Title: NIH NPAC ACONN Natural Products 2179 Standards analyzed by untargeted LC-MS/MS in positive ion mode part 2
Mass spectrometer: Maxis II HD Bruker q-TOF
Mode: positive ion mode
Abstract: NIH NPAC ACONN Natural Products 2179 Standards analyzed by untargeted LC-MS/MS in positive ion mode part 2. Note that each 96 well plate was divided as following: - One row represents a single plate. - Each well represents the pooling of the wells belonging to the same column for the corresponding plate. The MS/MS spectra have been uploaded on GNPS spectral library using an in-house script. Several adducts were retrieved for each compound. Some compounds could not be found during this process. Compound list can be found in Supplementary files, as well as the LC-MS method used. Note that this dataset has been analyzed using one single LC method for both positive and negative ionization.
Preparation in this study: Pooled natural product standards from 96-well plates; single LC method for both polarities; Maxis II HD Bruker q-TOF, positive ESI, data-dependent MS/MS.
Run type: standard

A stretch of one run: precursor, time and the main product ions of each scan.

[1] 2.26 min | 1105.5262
{"peaks": {"738.3625": 89,"737.3585": 246,"370.1854": 205,"369.1817": 1000,"353.1829": 46,"352.1790": 268}}

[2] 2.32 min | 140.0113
{"peaks": {"127.9541": 114,"125.0053": 177,"124.9630": 391,"117.0107": 178,"99.0039": 786,"97.0066": 1000,"90.9881": 144,"88.9918": 184,"80.9890": 130,"78.9966": 530}}

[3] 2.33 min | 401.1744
{"peaks": {"401.1726": 1000,"383.1581": 58,"371.1579": 34,"370.1541": 172,"357.1466": 38,"355.1282": 70,"343.1337": 30,"337.1197": 32,"281.1292": 30,"242.1190": 35}}

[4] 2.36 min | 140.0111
{"peaks": {"140.0076": 75,"125.9669": 99,"124.9659": 393,"117.0132": 137,"110.0116": 136,"101.9916": 77,"99.0030": 1000,"97.0073": 993,"80.9921": 304,"78.9960": 577}}

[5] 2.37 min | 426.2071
{"peaks": {"426.2034": 342,"385.1950": 209,"384.1926": 1000,"367.1679": 220,"366.1806": 168,"340.1755": 56,"339.1707": 253,"311.1392": 76,"218.0833": 97,"162.0909": 116}}

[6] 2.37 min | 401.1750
{"peaks": {"401.1713": 1000,"384.1645": 111,"383.1617": 772,"355.1662": 76,"341.1522": 181,"313.1518": 60,"271.1218": 311,"270.1132": 50,"242.1189": 185,"204.1054": 52}}

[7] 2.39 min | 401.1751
{"peaks": {"401.1724": 1000,"384.1609": 105,"383.1607": 651,"355.1626": 124,"341.1513": 127,"313.1543": 102,"272.1224": 97,"271.1209": 407,"270.1117": 89,"242.1158": 233}}

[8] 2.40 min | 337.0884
{"peaks": {"301.2203": 270,"298.0723": 270,"277.0869": 452,"268.0749": 1000,"238.0742": 269,"215.9846": 279,"208.0626": 222,"155.9780": 245,"152.9898": 328,"101.9509": 336}}

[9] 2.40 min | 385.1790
{"peaks": {"385.1768": 1000,"369.1430": 146,"367.1626": 66,"367.1250": 79,"354.1591": 179,"341.1491": 99,"339.1340": 102,"218.0825": 67,"190.0864": 77,"172.9976": 90}}

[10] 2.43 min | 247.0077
{"peaks": {"187.0019": 606,"186.9276": 702,"171.9038": 430,"168.9927": 327,"168.9176": 371,"159.0076": 1000,"153.8948": 217,"143.9837": 472,"143.0126": 509,"125.0021": 213}}

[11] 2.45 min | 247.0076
{"peaks": {"187.0021": 735,"186.9292": 701,"171.9046": 567,"168.9914": 254,"168.9176": 366,"159.0087": 1000,"153.8943": 345,"143.9833": 422,"143.0122": 632,"140.9954": 231}}

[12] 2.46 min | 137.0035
{"peaks": {"125.0135": 71,"116.0078": 145,"104.0148": 421,"99.0051": 80,"95.9989": 939,"95.0096": 1000,"87.9989": 81,"86.9916": 593,"86.0023": 287,"77.9871": 391}}

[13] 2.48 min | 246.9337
{"peaks": {"187.0011": 481,"186.9288": 523,"171.9060": 560,"168.9915": 277,"159.0072": 1000,"153.8945": 382,"143.9852": 395,"143.0118": 533,"125.0021": 200,"90.9017": 257}}

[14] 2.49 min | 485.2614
{"peaks": {"407.2452": 191,"407.1654": 260,"389.2322": 186,"372.2319": 186,"371.2236": 886,"354.2109": 258,"353.2107": 1000,"335.2020": 455,"183.1163": 302,"79.0202": 832}}

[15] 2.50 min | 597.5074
{"peaks": {"566.9559": 75,"565.9633": 113,"537.5018": 302,"536.4902": 71,"529.0026": 230,"528.4990": 1000,"519.4952": 413,"507.4990": 191,"172.9974": 141,"154.9863": 71}}

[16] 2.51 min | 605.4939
{"peaks": {"575.4943": 150,"545.9885": 384,"545.4912": 964,"536.4943": 108,"188.9658": 237,"173.9506": 154,"170.9596": 1000,"155.9362": 163,"152.9478": 409,"137.9209": 122}}

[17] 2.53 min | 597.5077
{"peaks": {"545.4903": 127,"537.5037": 164,"529.4895": 214,"529.0013": 234,"528.4985": 1000,"519.4906": 487,"507.5023": 151,"498.4950": 148,"413.9436": 124,"154.9826": 191}}

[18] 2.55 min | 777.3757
{"peaks": {"375.2545": 444,"357.2420": 468,"339.2343": 678,"163.0627": 152,"159.1164": 125,"145.0498": 286,"127.0394": 163,"107.0852": 140,"97.0291": 135,"79.0207": 1000}}

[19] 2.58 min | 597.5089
{"peaks": {"575.2932": 106,"557.2741": 434,"537.4989": 233,"528.9985": 264,"528.4962": 1000,"519.4939": 298,"507.5061": 100,"170.9560": 108,"154.9848": 129,"95.0100": 104}}

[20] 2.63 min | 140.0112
{"peaks": {"124.9954": 233,"124.9641": 717,"118.9891": 134,"117.0140": 422,"108.9663": 144,"99.0028": 1000,"97.0014": 277,"88.9910": 446,"80.9917": 544,"78.9985": 562}}

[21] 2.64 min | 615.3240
{"peaks": {"537.3133": 117,"375.2538": 278,"357.2452": 436,"340.2378": 173,"339.2323": 1000,"321.2208": 113,"231.1366": 117,"187.1499": 137,"107.0857": 123,"79.0202": 728}}

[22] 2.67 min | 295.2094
{"peaks": {"252.1886": 733,"251.1806": 636,"221.1328": 603,"197.1331": 495,"183.1169": 768,"157.1010": 1000,"155.0858": 613,"142.0775": 625,"131.0861": 579,"81.0685": 844}}

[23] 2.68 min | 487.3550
{"peaks": {"487.3532": 1000,"409.2261": 115,"312.1925": 104,"270.1748": 101,"234.9948": 122,"175.1226": 97,"158.0930": 365,"109.1004": 170,"95.0875": 218,"79.0221": 204}}

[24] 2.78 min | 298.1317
{"peaks": {"238.9817": 252,"216.0674": 259,"192.0677": 573,"150.0556": 342,"150.0187": 1000,"138.0184": 459,"132.0800": 239,"119.0523": 461,"115.0557": 360,"94.0669": 236}}

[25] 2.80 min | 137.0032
{"peaks": {"116.0038": 93,"104.0148": 623,"97.0022": 83,"95.9991": 1000,"95.0091": 973,"87.9969": 61,"86.9921": 847,"86.0027": 415,"77.9871": 545,"76.9979": 71}}

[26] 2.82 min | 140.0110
{"peaks": {"124.9993": 190,"124.9643": 386,"119.0122": 127,"110.0107": 90,"106.0792": 128,"99.0031": 1000,"97.0063": 750,"88.9883": 285,"80.9931": 468,"78.9971": 250}}

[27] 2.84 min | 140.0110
{"peaks": {"124.9632": 1000,"119.0153": 196,"106.0093": 186,"99.0060": 999,"98.0020": 191,"97.0073": 556,"93.0980": 241,"90.9889": 240,"80.9914": 509,"78.9981": 920}}

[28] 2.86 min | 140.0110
{"peaks": {"127.9529": 170,"125.9745": 270,"119.0172": 148,"117.0141": 146,"111.0093": 142,"99.0022": 1000,"97.0085": 927,"96.9699": 148,"80.9908": 554,"78.9957": 273}}

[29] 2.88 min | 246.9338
{"peaks": {"187.0027": 688,"186.9284": 845,"171.9044": 674,"168.9926": 291,"168.9189": 303,"159.0083": 1000,"153.8946": 291,"143.9836": 322,"143.0120": 516,"125.0010": 252}}

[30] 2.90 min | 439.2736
{"peaks": {"239.1645": 528,"221.1524": 259,"199.1346": 395,"193.1582": 132,"181.1258": 396,"153.1271": 1000,"137.0593": 187,"123.0806": 193,"109.0632": 172,"95.0864": 220}}

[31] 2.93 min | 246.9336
{"peaks": {"187.0018": 547,"186.9288": 640,"171.9048": 595,"168.9919": 251,"168.9167": 271,"159.0083": 1000,"153.8953": 301,"143.0126": 412,"124.9996": 187,"90.9024": 189}}

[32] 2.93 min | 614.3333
{"peaks": {"299.1383": 458,"298.1306": 958,"248.0980": 453,"216.0706": 699,"206.0782": 445,"203.1402": 328,"150.0199": 1000,"125.0983": 402,"107.0869": 853,"95.0872": 329}}

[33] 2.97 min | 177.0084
{"peaks": {"125.0112": 134,"117.9997": 112,"116.0058": 245,"105.0126": 267,"104.0141": 552,"96.0073": 356,"95.0087": 1000,"86.9971": 147,"86.0025": 424,"76.9969": 123}}

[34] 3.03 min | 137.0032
{"peaks": {"116.0068": 123,"104.0151": 463,"99.0036": 78,"97.0035": 183,"95.9986": 727,"95.0095": 1000,"88.0023": 64,"86.9922": 853,"86.0024": 380,"77.9866": 94}}

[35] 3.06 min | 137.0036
{"peaks": {"125.0104": 126,"116.0054": 277,"104.0143": 412,"97.0002": 152,"95.9987": 1000,"95.0092": 682,"87.9961": 110,"86.9924": 574,"86.0032": 361,"77.9874": 448}}

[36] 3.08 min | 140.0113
{"peaks": {"125.9727": 447,"124.9665": 639,"122.9901": 325,"117.0115": 334,"111.9565": 208,"99.0028": 1000,"97.0042": 380,"93.9851": 246,"87.9992": 477,"80.9958": 215}}

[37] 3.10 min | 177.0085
{"peaks": {"126.0086": 143,"117.0036": 168,"116.0059": 234,"105.0121": 212,"104.0146": 631,"97.0043": 137,"96.0062": 300,"95.0092": 1000,"86.9928": 157,"86.0028": 367}}

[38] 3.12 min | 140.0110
{"peaks": {"126.9771": 295,"124.9651": 799,"118.9951": 250,"112.9971": 307,"109.0105": 272,"108.9708": 367,"99.0042": 1000,"97.0067": 459,"94.0651": 352,"78.9952": 263}}

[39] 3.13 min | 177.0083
{"peaks": {"125.0113": 87,"117.9988": 76,"116.0063": 248,"105.0127": 176,"104.0143": 550,"97.0033": 94,"96.0066": 314,"95.0092": 1000,"86.9972": 142,"86.0035": 206}}

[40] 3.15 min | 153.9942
{"peaks": {"136.9225": 99,"125.9934": 147,"118.9288": 154,"97.0054": 245,"88.9890": 217,"81.0005": 182,"79.0192": 1000,"78.9972": 108,"73.9334": 148,"72.9347": 115}}

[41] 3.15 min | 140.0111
{"peaks": {"124.9748": 518,"121.9793": 141,"120.9808": 129,"117.0144": 164,"99.0033": 1000,"97.0075": 941,"88.9920": 157,"80.9886": 79,"79.0205": 152,"78.9909": 135}}

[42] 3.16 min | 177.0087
{"peaks": {"118.0012": 75,"117.0041": 141,"116.0061": 171,"105.0119": 135,"104.0149": 441,"97.0056": 75,"96.0053": 239,"95.0094": 1000,"87.0004": 138,"86.0019": 190}}

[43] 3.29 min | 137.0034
{"peaks": {"116.0075": 56,"104.0147": 782,"97.0032": 131,"95.9986": 729,"95.0092": 1000,"87.9269": 109,"86.9919": 657,"86.0028": 182,"85.9786": 43,"77.9876": 212}}

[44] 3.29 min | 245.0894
{"peaks": {"189.9140": 284,"185.0031": 302,"171.9041": 333,"168.9149": 206,"157.0103": 391,"153.8937": 219,"139.0009": 260,"137.0599": 1000,"99.0043": 251,"94.0413": 267}}

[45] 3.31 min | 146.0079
{"peaks": {"134.9222": 506,"125.0128": 237,"104.0116": 776,"95.9988": 584,"95.0082": 1000,"89.8949": 193,"87.9959": 265,"86.9925": 297,"86.0014": 474,"70.9572": 261}}

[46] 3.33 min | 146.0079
{"peaks": {"116.0063": 212,"104.0136": 707,"95.9998": 393,"95.0092": 1000,"90.9473": 205,"89.0191": 121,"86.9929": 384,"86.0027": 281,"77.9873": 405,"70.9573": 175}}

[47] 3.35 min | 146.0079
{"peaks": {"125.0097": 142,"116.9070": 146,"116.0059": 178,"105.0102": 122,"104.0142": 627,"96.0012": 438,"95.0091": 1000,"90.9482": 231,"86.9924": 392,"86.0034": 299}}

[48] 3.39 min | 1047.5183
{"peaks": {"597.4234": 270,"495.3441": 289,"436.3265": 252,"435.3286": 1000,"418.3130": 250,"417.3141": 739,"215.1432": 299,"211.1459": 259,"197.1349": 299,"141.0164": 250}}

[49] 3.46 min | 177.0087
{"peaks": {"125.0109": 160,"117.0048": 175,"116.0058": 152,"105.0124": 153,"104.0147": 570,"97.0041": 118,"96.0049": 364,"95.0093": 1000,"86.9955": 124,"86.0037": 268}}

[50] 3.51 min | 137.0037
{"peaks": {"125.0109": 66,"116.0049": 95,"104.0151": 495,"100.0033": 76,"95.9991": 1000,"95.0097": 835,"87.9278": 74,"86.9926": 880,"86.0024": 341,"77.9875": 213}}

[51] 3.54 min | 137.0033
{"peaks": {"125.0124": 147,"116.0052": 128,"104.0145": 858,"97.0039": 152,"95.9992": 858,"95.0091": 840,"86.9921": 1000,"86.0025": 262,"78.9908": 114,"77.9877": 325}}

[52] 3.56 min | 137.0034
{"peaks": {"125.0122": 45,"111.0019": 50,"108.0138": 57,"104.0144": 649,"95.9989": 1000,"95.0089": 565,"87.9958": 115,"86.9923": 509,"86.0027": 218,"77.9873": 261}}

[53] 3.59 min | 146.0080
{"peaks": {"134.9224": 209,"116.0067": 640,"104.0112": 575,"95.9988": 750,"95.0100": 1000,"90.9524": 252,"86.9921": 663,"86.9317": 253,"86.0052": 256,"77.9872": 449}}

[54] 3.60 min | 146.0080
{"peaks": {"125.0110": 116,"120.9615": 127,"104.0154": 559,"97.0048": 143,"96.0003": 360,"95.0096": 1000,"88.9673": 156,"86.9919": 136,"86.0051": 261,"77.9864": 206}}

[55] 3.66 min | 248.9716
{"peaks": {"191.9104": 432,"188.9240": 1000,"173.9042": 719,"170.9172": 648,"155.8950": 234,"147.9195": 145,"126.0626": 138,"110.9111": 223,"92.9021": 316,"79.0546": 151}}

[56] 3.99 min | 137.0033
{"peaks": {"113.0189": 103,"104.0132": 782,"99.0070": 119,"96.0002": 900,"95.0451": 157,"95.0084": 1000,"86.9942": 543,"86.0042": 251,"77.9865": 467,"76.9978": 159}}

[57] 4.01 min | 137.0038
{"peaks": {"130.0280": 88,"116.0055": 255,"108.0113": 149,"105.0042": 103,"104.0142": 162,"95.9999": 1000,"95.0116": 348,"86.9927": 874,"86.0000": 85,"77.9752": 100}}

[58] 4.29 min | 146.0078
{"peaks": {"124.9922": 120,"118.9914": 102,"116.9126": 216,"106.9234": 97,"104.0135": 350,"100.9515": 144,"96.0013": 354,"95.0107": 1000,"90.9064": 104,"86.0030": 131}}

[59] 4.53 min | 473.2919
{"peaks": {"473.2900": 510,"271.1176": 56,"270.1057": 41,"269.1003": 1000}}

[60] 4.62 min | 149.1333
{"peaks": {"149.1338": 155,"119.0856": 142,"107.0853": 275,"105.0687": 289,"105.0424": 250,"95.0494": 420,"93.0705": 194,"92.0611": 94,"91.0546": 1000,"79.0532": 224}}

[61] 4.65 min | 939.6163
{"peaks": {"489.3081": 107,"488.3108": 281,"487.3040": 1000,"476.3082": 89,"475.3047": 443,"473.2878": 174,"284.1188": 77,"283.1172": 689,"271.1128": 118,"269.1073": 57}}

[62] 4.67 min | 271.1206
{"peaks": {"211.0962": 165,"193.0996": 48,"155.0675": 59,"152.9544": 43,"111.0450": 264,"93.0787": 46,"85.0280": 194,"83.0479": 1000,"83.0275": 44,"81.1090": 89}}

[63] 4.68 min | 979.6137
{"peaks": {"533.3161": 37,"516.3047": 165,"515.3012": 622,"505.3182": 48,"489.3080": 34,"488.3086": 238,"487.3046": 1000,"311.1103": 158,"284.1194": 77,"283.1157": 552}}

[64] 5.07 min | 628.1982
{"peaks": {"371.1013": 463,"359.0279": 201,"356.0745": 202,"355.0707": 789,"299.0625": 831,"285.0092": 559,"225.0437": 1000,"223.0645": 478,"167.0563": 258,"91.0575": 270}}

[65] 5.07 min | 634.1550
{"peaks": {"634.1568": 1000,"611.3018": 13,"602.0926": 16,"598.9897": 17,"402.1978": 15,"299.0820": 16,"286.1587": 15,"286.0278": 21,"226.8487": 14,"152.9621": 17}}

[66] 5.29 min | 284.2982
{"peaks": {"256.8846": 672,"233.9099": 801,"215.8634": 854,"199.9034": 867,"153.0408": 681,"125.9364": 761,"115.9658": 1000,"92.9485": 832,"84.0781": 712,"81.0710": 681}}

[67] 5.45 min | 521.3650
{"peaks": {"521.3635": 1000,"462.3525": 21,"461.3347": 73,"293.1774": 14,"283.2425": 11,"231.2106": 11,"193.1185": 11,"125.0238": 12,"112.0044": 11,"95.0825": 14}}

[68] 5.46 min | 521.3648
{"peaks": {"521.3627": 1000,"503.3579": 28,"464.3185": 49,"463.3222": 28,"461.3417": 75,"460.3206": 27,"435.1982": 33,"342.1527": 36,"231.2275": 44,"109.0681": 25}}

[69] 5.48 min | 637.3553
{"peaks": {"614.3460": 209,"555.3021": 491,"513.2954": 297,"497.2735": 174,"496.2845": 193,"495.2830": 1000,"479.2448": 177,"175.9855": 715,"157.9759": 339,"116.9720": 200}}

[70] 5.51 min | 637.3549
{"peaks": {"614.3410": 264,"555.3013": 429,"513.2889": 205,"497.2762": 362,"496.2840": 267,"495.2808": 1000,"479.2478": 319,"175.9843": 779,"157.9743": 357,"116.9716": 403}}

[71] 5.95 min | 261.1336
{"peaks": {"261.1321": 1000,"246.0786": 49,"233.9059": 52,"228.8936": 64,"210.8854": 78,"194.0126": 139,"189.0924": 107,"171.8874": 54,"170.9931": 79,"74.9340": 73}}

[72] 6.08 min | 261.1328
{"peaks": {"261.1315": 1000,"246.9180": 43,"233.9040": 45,"190.9894": 69,"180.9968": 41,"170.9957": 193,"152.9882": 78,"117.9717": 52,"116.9717": 74,"110.9601": 42}}

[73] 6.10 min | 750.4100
{"peaks": {"711.3834": 246,"710.3871": 337,"709.3850": 1000,"695.3497": 49,"694.3564": 47,"693.3566": 134,"387.2091": 33}}

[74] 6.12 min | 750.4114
{"peaks": {"712.3823": 52,"711.3807": 263,"710.3853": 356,"709.3841": 1000,"695.3512": 46,"694.3580": 51,"693.3564": 123,"487.1808": 37,"387.2121": 33}}

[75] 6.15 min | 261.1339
{"peaks": {"261.1316": 1000,"256.8890": 52,"228.8949": 64,"210.8859": 61,"170.9952": 274,"154.9473": 92,"152.9867": 97,"123.0763": 54,"115.9616": 52,"92.9501": 87}}

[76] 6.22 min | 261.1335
{"peaks": {"261.1323": 1000,"246.8823": 78,"220.1674": 64,"214.9497": 92,"170.9942": 84,"156.9689": 70,"116.9709": 76,"103.0535": 70,"92.9487": 75,"91.0548": 101}}

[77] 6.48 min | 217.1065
{"peaks": {"217.1081": 1000,"148.9608": 52,"130.0667": 90,"117.0569": 99,"94.9003": 91,"80.9445": 112,"79.0215": 130}}

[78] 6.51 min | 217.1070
{"peaks": {"217.1058": 1000,"170.9571": 82,"153.9271": 55,"148.9397": 70,"129.0680": 52,"123.9728": 110,"102.9328": 87}}

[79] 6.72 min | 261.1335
{"peaks": {"261.1300": 1000,"194.0113": 63,"170.9977": 103,"161.0989": 45,"132.0582": 92,"128.0645": 49,"119.0850": 44,"104.9160": 48,"92.9465": 98,"91.0585": 48}}

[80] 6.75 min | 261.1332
{"peaks": {"261.1295": 1000,"247.7609": 97,"180.9972": 102,"172.9913": 77,"170.9962": 165,"152.9551": 56,"151.1120": 55,"146.0743": 59,"143.0832": 56,"91.0535": 59}}

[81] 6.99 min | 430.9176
{"peaks": {"373.1701": 122,"363.9828": 87,"226.9528": 910,"200.0091": 80,"171.9767": 74,"161.0247": 67,"158.9645": 1000,"156.1400": 96,"127.9874": 112,"90.9771": 540}}

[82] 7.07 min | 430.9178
{"peaks": {"311.2422": 146,"294.9352": 72,"287.0848": 79,"226.9533": 834,"174.0197": 75,"158.9655": 624,"145.0200": 99,"142.9639": 174,"90.9766": 1000,"90.9227": 128}}

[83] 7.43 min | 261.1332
{"peaks": {"261.1315": 1000,"251.8470": 52,"245.1540": 64,"230.1117": 60,"194.0144": 84,"171.0040": 65,"161.0947": 131,"152.9857": 78,"140.9486": 73,"110.9442": 52}}

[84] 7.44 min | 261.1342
{"peaks": {"261.1319": 1000,"251.9121": 81,"246.9025": 99,"210.8872": 108,"194.0124": 109,"189.0975": 78,"170.9929": 107,"164.1065": 74,"122.9212": 85,"119.9533": 74}}

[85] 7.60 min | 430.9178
{"peaks": {"297.0752": 41,"295.0939": 61,"294.9424": 31,"226.9530": 858,"226.9144": 53,"161.0118": 65,"158.9647": 1000,"115.1117": 57,"107.9688": 52,"90.9759": 647}}

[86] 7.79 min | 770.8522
{"peaks": {"566.8893": 68,"498.9010": 58,"430.9167": 443,"363.9319": 45,"362.9283": 412,"294.9356": 53,"226.9531": 1000,"197.0137": 48,"158.9656": 520,"90.9765": 339}}

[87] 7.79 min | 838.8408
{"peaks": {"634.8854": 32,"566.8936": 61,"498.9029": 157,"430.9172": 595,"362.9274": 320,"294.9393": 73,"227.9523": 47,"226.9522": 1000,"158.9648": 651,"90.9774": 292}}

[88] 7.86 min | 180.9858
{"peaks": {"158.9770": 567,"154.9666": 309,"153.9591": 311,"152.9523": 851,"122.9411": 726,"113.9645": 368,"111.9712": 344,"95.9750": 305,"84.9586": 1000,"79.0190": 529}}

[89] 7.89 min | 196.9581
{"peaks": {"149.9645": 145,"148.0270": 157,"143.1168": 225,"134.9553": 1000,"130.9552": 145,"119.9645": 263,"102.9175": 184,"101.9508": 208,"100.9406": 206,"72.9345": 139}}

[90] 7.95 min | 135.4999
{"peaks": {"108.9582": 147,"104.0143": 401,"97.0069": 105,"95.9987": 297,"95.0090": 1000,"90.9483": 583,"87.9060": 138,"86.9925": 556,"85.9955": 93,"72.9362": 238}}

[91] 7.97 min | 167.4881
{"peaks": {"152.9670": 754,"150.9501": 414,"134.9565": 1000,"134.9199": 540,"123.9920": 267,"101.9987": 320,"100.0010": 374,"90.9480": 384,"79.0200": 245,"72.9348": 231}}

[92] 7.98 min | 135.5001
{"peaks": {"108.9598": 405,"104.0121": 654,"95.9995": 895,"95.0092": 1000,"90.9475": 650,"88.9661": 102,"87.9891": 97,"86.9928": 650,"86.0017": 284,"72.9363": 371}}

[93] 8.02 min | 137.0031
{"peaks": {"125.0139": 133,"116.0057": 231,"104.0152": 326,"97.0029": 141,"95.9990": 821,"95.0091": 1000,"87.9970": 89,"86.9926": 724,"86.0029": 238,"77.9871": 287}}

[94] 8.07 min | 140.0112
{"peaks": {"125.9739": 259,"125.9576": 131,"124.9665": 475,"115.0153": 173,"110.0096": 153,"104.0138": 122,"99.0028": 837,"97.0071": 1000,"80.9918": 215,"78.9964": 185}}

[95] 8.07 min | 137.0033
{"peaks": {"125.0114": 78,"116.0064": 115,"104.0150": 506,"97.0037": 91,"95.9989": 700,"95.0090": 1000,"87.9976": 96,"86.9926": 762,"86.0032": 158,"77.9875": 318}}

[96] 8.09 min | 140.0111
{"peaks": {"125.9771": 128,"124.9622": 549,"117.0141": 175,"115.0175": 181,"101.9832": 110,"99.0036": 922,"97.0074": 1000,"88.9928": 330,"80.9922": 138,"78.9972": 427}}

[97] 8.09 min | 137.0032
{"peaks": {"125.0109": 73,"116.0072": 77,"104.0149": 559,"99.9973": 85,"97.0018": 89,"95.9987": 735,"95.0095": 1000,"86.9926": 741,"86.0034": 331,"77.9876": 213}}

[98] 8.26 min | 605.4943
{"peaks": {"575.4955": 148,"546.4900": 162,"545.9955": 187,"545.4899": 841,"321.9301": 107,"188.9686": 271,"170.9576": 1000,"155.9320": 238,"153.9470": 130,"152.9474": 399}}

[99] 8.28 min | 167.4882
{"peaks": {"152.9679": 567,"150.9506": 407,"134.9568": 1000,"134.9189": 500,"123.9938": 404,"111.0046": 422,"109.0073": 416,"101.9990": 880,"100.0017": 530,"90.9492": 398}}

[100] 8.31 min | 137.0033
{"peaks": {"125.0114": 133,"116.0058": 274,"104.0145": 483,"97.0070": 128,"95.9984": 678,"95.0095": 805,"94.9896": 126,"86.9928": 1000,"86.0038": 401,"78.9629": 75}}

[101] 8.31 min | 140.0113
{"peaks": {"134.9773": 89,"124.9667": 538,"119.0144": 93,"117.0141": 153,"101.9885": 107,"99.0011": 440,"97.0078": 1000,"80.9925": 155,"78.9940": 304,"77.9860": 93}}

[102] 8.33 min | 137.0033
{"peaks": {"125.0121": 159,"116.0063": 95,"104.0145": 398,"99.0069": 73,"97.0030": 127,"95.9997": 623,"95.0439": 67,"95.0096": 1000,"86.9926": 729,"86.0021": 239}}

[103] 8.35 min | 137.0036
{"peaks": {"116.0072": 188,"104.0161": 311,"96.0001": 698,"95.9792": 92,"95.0092": 1000,"87.9950": 101,"87.9307": 60,"86.9919": 522,"86.0013": 328,"77.9844": 57}}

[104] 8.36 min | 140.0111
{"peaks": {"124.9624": 177,"117.0149": 168,"104.9592": 137,"101.0081": 254,"99.0019": 770,"97.0072": 1000,"88.9950": 117,"87.9929": 134,"79.0115": 117,"78.9958": 339}}

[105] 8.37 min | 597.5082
{"peaks": {"565.9609": 102,"537.5112": 177,"529.4923": 94,"529.0053": 180,"528.5009": 1000,"519.9883": 85,"519.4915": 147,"472.4894": 65,"170.9586": 134,"154.9859": 82}}

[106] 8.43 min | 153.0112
{"peaks": {"141.9891": 90,"141.0160": 180,"140.9789": 237,"110.0179": 216,"108.9557": 130,"104.9955": 120,"101.0147": 134,"97.0073": 1000,"90.9487": 158,"78.9964": 391}}

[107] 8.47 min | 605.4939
{"peaks": {"575.4957": 248,"565.9591": 99,"545.9877": 91,"545.4885": 971,"536.4814": 137,"247.9322": 178,"188.9676": 129,"170.9578": 1000,"155.9349": 153,"152.9468": 522}}

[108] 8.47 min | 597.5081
{"peaks": {"565.9740": 120,"537.4958": 91,"529.5002": 85,"528.9920": 182,"528.4989": 1000,"519.4963": 468,"460.4872": 90,"170.9601": 129,"154.9867": 154,"136.9770": 94}}
